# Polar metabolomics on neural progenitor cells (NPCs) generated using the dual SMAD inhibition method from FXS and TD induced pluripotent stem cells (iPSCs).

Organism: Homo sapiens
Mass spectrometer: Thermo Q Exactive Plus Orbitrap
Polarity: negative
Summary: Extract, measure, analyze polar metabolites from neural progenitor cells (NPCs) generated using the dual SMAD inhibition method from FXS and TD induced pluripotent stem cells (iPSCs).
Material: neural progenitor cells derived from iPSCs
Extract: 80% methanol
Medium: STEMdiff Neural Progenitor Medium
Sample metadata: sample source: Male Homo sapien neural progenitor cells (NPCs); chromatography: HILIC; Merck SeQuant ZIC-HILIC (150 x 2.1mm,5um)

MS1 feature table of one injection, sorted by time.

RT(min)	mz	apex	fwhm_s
3.02	233.096	1.4e5	43
3.04	142.050	2.1e5	49
3.07	426.286	6.8e5	25
3.07	116.070	1.3e5	10
3.09	847.590	1.3e5	6
3.09	179.093	1.3e5	10
3.11	80.024	1.8e5	9
3.11	96.019	1.4e5	14
3.14	100.998	4.9e5	10
3.14	135.011	4.8e5	16
3.14	106.036	2.6e5	13
3.14	176.020	1.8e5	11
3.16	190.080	1.6e5	6
3.16	112.998	1.4e5	24
3.16	125.054	1.4e5	23
3.19	142.061	1.9e5	7
3.19	101.982	1.9e5	7
3.19	226.092	1.7e5	7
3.19	160.087	1.6e5	27
3.19	198.041	1.5e5	10
3.19	107.031	1.4e5	23
3.19	103.998	1.3e5	49
3.19	134.059	1.3e5	9
3.19	145.038	1.3e5	9
3.19	77.013	1.2e5	6
3.21	209.067	1.6e5	19
3.21	182.963	1.4e5	46
3.23	126.935	2.0e5	10
3.23	128.932	1.5e5	7
3.26	195.067	1.7e5	20
3.26	163.050	1.3e5	9
3.28	106.048	3.3e5	41
3.28	158.081	2.2e5	23
3.30	106.036	3.0e5	14
3.30	124.047	1.6e5	13
3.30	115.002	1.4e5	11
3.30	91.039	1.3e5	11
3.33	132.029	3.3e5	19
3.33	125.054	2.2e5	9
3.33	181.072	2.1e5	21
3.33	192.041	1.7e5	20
3.33	96.019	1.6e5	6
3.33	139.069	1.6e5	10
3.35	176.038	8.1e5	21
3.35	178.025	1.4e5	14
3.38	162.959	1.9e5	11
3.40	117.054	1.6e5	33
3.42	106.036	3.0e5	11
3.42	204.052	2.0e5	64
3.42	134.058	1.3e5	6
3.47	188.082	1.9e5	43
3.47	220.028	1.8e5	11
3.47	96.968	1.6e5	46
3.50	135.019	7.6e5	69
3.50	104.024	7.0e5	21
3.50	97.003	6.7e5	39
3.50	177.041	6.7e5	67
3.50	137.046	5.6e5	37
3.50	118.003	5.5e5	19
3.50	229.084	5.4e5	13
3.50	134.046	3.8e5	66
3.50	85.003	3.4e5	19
3.50	186.041	3.2e5	20
3.50	214.109	2.9e5	54
3.50	197.057	2.7e5	50
3.50	174.030	2.6e5	11
3.50	166.025	2.6e5	69
3.50	189.089	2.5e5	37
3.50	127.014	2.5e5	21
3.50	186.066	2.4e5	16
3.50	215.104	2.4e5	36
3.50	270.111	2.4e5	4
3.50	175.025	2.3e5	69
3.50	207.052	2.3e5	83
3.50	103.029	2.3e5	36
3.50	175.098	2.3e5	42
3.50	195.067	2.3e5	17
3.50	101.034	2.3e5	20
3.50	199.081	2.2e5	13
3.50	171.030	2.2e5	33
3.50	144.043	2.2e5	10
3.50	241.120	2.1e5	10
3.50	188.046	2.1e5	29
3.50	148.014	2.1e5	47
3.50	178.081	2.1e5	39
3.50	151.025	2.1e5	9
3.50	156.041	2.1e5	24
3.50	120.032	2.0e5	40
3.50	176.093	2.0e5	69
3.50	124.039	2.0e5	9
3.50	101.982	1.9e5	7
3.50	201.041	1.9e5	30
3.50	129.045	1.9e5	27
3.50	192.088	1.8e5	40
3.50	219.052	1.8e5	10
3.50	208.072	1.7e5	7
3.50	217.109	1.7e5	6
3.50	204.077	1.7e5	6
3.50	205.109	1.6e5	21
3.50	174.049	1.6e5	46
3.50	153.980	1.5e5	10
3.50	188.065	1.5e5	13
3.50	140.034	1.5e5	13
3.50	202.109	1.5e5	10
3.50	234.063	1.4e5	6
3.50	193.036	1.4e5	13
3.50	224.069	1.3e5	4
3.57	115.002	1.7e5	6
3.57	124.047	1.7e5	31
3.59	106.036	3.9e5	10
3.59	148.070	1.9e5	76
3.59	145.059	1.8e5	6
3.59	298.914	1.6e5	53
3.59	107.031	1.5e5	14
3.59	96.019	1.4e5	10
3.64	203.001	4.7e5	13
3.64	73.028	1.9e5	56
3.66	87.044	7.8e5	42
3.66	171.102	1.3e5	14
3.69	129.030	2.0e5	13
3.69	101.034	1.9e5	31
3.69	163.050	1.5e5	19
3.71	117.019	1.1e6	13
3.71	106.043	3.9e5	16
3.71	216.052	2.9e5	24
3.71	85.039	2.9e5	152
3.71	195.052	2.5e5	40
3.71	217.084	2.5e5	54
3.71	108.027	2.5e5	4
3.71	192.041	2.3e5	26
3.71	215.104	2.3e5	14
3.71	190.081	2.2e5	16
3.71	181.051	2.1e5	33
3.71	179.093	2.1e5	30
3.71	201.041	2.0e5	21
3.71	198.041	1.9e5	6
3.71	174.086	1.8e5	46
3.71	133.991	1.7e5	11
3.71	209.067	1.7e5	27
3.71	142.061	1.7e5	9
3.71	199.081	1.7e5	13
3.71	217.109	1.7e5	16
3.71	134.058	1.5e5	11
3.71	167.045	1.5e5	30
3.71	163.025	1.4e5	6
3.71	248.115	1.4e5	4
3.71	93.019	1.4e5	7
3.71	129.045	1.3e5	6
3.71	291.111	1.3e5	4
3.71	195.088	1.3e5	7
3.71	188.065	1.3e5	6
3.73	150.055	3.1e5	14
3.73	185.111	1.9e5	98
3.78	191.082	4.6e5	21
3.78	166.050	1.7e5	17
3.78	182.963	1.3e5	17
3.83	198.041	1.6e5	7
3.85	141.020	2.0e5	13
3.85	214.092	1.7e5	13
3.85	208.062	1.6e5	6
3.85	145.014	1.4e5	10
3.85	84.021	1.4e5	7
3.85	107.031	1.3e5	6
3.90	198.953	2.4e5	97
3.90	101.982	1.8e5	7
3.90	185.111	1.4e5	6
3.92	106.036	2.7e5	6
3.92	136.990	1.8e5	10
3.92	103.998	1.8e5	16
3.95	182.963	1.3e5	9
3.95	252.088	2.4e5	20
3.97	147.074	1.7e5	14
3.97	148.014	1.5e5	10
3.97	220.936	1.4e5	46
4.00	117.019	8.9e5	10
4.00	109.003	5.3e5	10
4.00	106.036	3.2e5	17
4.00	83.032	2.9e5	17
4.00	134.054	2.4e5	80
4.00	154.025	2.2e5	66
4.00	163.025	2.2e5	16
4.00	127.014	2.2e5	14
4.00	108.027	2.1e5	23
4.00	126.066	2.1e5	34
4.00	162.959	2.0e5	36
4.00	101.982	2.0e5	7
4.00	112.998	1.9e5	31
4.00	181.051	1.8e5	10
4.00	120.032	1.8e5	30
4.00	192.088	1.7e5	26
4.00	125.054	1.7e5	10
4.00	171.030	1.7e5	6
4.00	198.041	1.7e5	7
4.00	93.019	1.6e5	6
4.00	142.061	1.6e5	16
4.00	112.014	1.6e5	13
4.00	102.018	1.6e5	19
4.00	205.109	1.6e5	6
4.00	196.072	1.5e5	7
4.00	156.040	1.5e5	23
